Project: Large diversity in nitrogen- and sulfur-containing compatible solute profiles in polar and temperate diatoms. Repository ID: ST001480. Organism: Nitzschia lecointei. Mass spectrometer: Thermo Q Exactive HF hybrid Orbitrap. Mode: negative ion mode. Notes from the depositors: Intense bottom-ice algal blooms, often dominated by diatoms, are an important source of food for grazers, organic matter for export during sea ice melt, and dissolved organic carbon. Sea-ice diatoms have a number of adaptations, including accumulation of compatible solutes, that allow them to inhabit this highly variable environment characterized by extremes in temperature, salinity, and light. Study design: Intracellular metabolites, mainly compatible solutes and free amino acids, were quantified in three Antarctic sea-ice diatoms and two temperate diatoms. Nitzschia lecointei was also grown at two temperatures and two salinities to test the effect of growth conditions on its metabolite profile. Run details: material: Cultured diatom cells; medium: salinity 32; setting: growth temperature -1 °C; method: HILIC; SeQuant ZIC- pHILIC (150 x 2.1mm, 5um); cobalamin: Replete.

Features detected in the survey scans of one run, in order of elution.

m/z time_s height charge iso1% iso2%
63.999 276 1.5e5 - - -
65.997 277 2.9e5 - - -
81.045 277 2.6e5 - - -
61.998 277 1.6e5 - - -
107.043 278 2.4e5 - - -
148.051 278 1.5e5 - - -
186.078 278 1.3e5 - - -
101.023 278 1.1e5 - - -
60.967 279 6.6e5 - - -
214.081 279 2.7e5 - - -
283.637 279 9.5e4 - - -
114.935 280 5.1e5 - - -
96.008 280 1.2e5 - - -
141.001 283 1.8e5 - - -
63.999 284 1.4e5 - - -
277.145 284 1.0e5 - - -
105.045 286 3.4e5 - - -
107.043 286 2.9e5 - - -
171.067 286 2.1e5 - - -
159.067 286 1.2e5 - - -
61.017 287 4.6e5 - - -
60.979 287 3.4e5 - - -
61.010 287 1.6e5 - - -
164.035 287 1.6e5 - - -
101.060 287 1.4e5 - - -
124.051 288 1.1e5 - - -
214.080 289 1.9e5 - - -
61.002 290 5.2e5 - - -
147.067 290 1.1e5 - - -
100.985 291 1.7e5 - - -
148.952 291 1.1e5 - - -
65.013 292 2.4e5 - - -
112.998 292 1.3e5 - - -
128.034 292 1.2e5 - - -
154.947 292 1.2e5 - - -
61.027 293 3.1e5 - - -
194.905 293 3.0e5 - - -
111.055 293 1.8e5 - - -
84.008 293 1.8e5 - - -
114.019 293 1.4e5 - - -
122.967 293 1.2e5 - - -
107.024 295 1.6e5 - - -
115.003 295 1.2e5 - - -
61.017 296 4.7e5 - - -
171.138 296 2.0e5 - - -
101.023 296 1.1e5 - - -
283.638 296 8.0e4 - - -
93.000 297 5.7e5 - - -
89.023 297 5.1e5 - - -
109.941 297 9.2e4 - - -
74.993 299 1.8e5 - - -
117.018 299 1.2e5 - - -
88.039 299 8.8e4 - - -
60.869 300 7.0e5 - - -
227.201 301 1.8e5 - - -
325.185 301 1.7e5 - - -
65.013 302 4.3e5 - - -
95.024 302 1.2e5 - - -
120.056 306 4.8e5 - - -
130.040 306 4.5e5 - - -
171.067 306 3.0e5 - - -
118.040 306 2.8e5 - - -
65.997 306 2.8e5 - - -
61.005 306 2.4e5 - - -
159.067 306 2.3e5 - - -
163.062 306 2.2e5 - - -
186.078 306 2.2e5 - - -
147.067 306 1.8e5 - - -
144.056 306 1.8e5 - - -
95.983 306 1.0e5 - - -
107.043 308 3.3e5 - - -
138.066 308 1.4e5 - - -
167.057 308 8.9e4 - - -
227.508 309 1.8e5 - - -
133.051 309 2.2e5 - - -
148.051 312 2.5e5 - - -
90.970 312 1.2e5 - - -
61.017 313 3.7e5 - - -
68.013 313 2.8e5 - - -
112.998 313 1.3e5 - - -
124.051 313 1.3e5 - - -
60.869 314 5.7e5 - - -
121.028 314 1.4e5 - - -
114.935 317 5.4e5 - - -
87.008 317 1.0e5 - - -
60.869 318 6.3e5 - - -
261.097 318 3.7e5 - - -
146.965 318 3.7e5 - - -
60.947 319 2.5e5 - - -
61.027 321 2.9e5 - - -
215.092 321 1.2e5 - - -
100.039 321 1.0e5 - - -
128.034 321 1.2e5 - - -
121.051 323 5.7e5 - - -
60.957 323 3.3e5 - - -
61.026 323 2.8e5 - - -
73.028 323 1.4e5 - - -
120.056 326 6.5e5 - - -
130.040 326 6.3e5 - - -
131.035 326 5.3e5 - - -
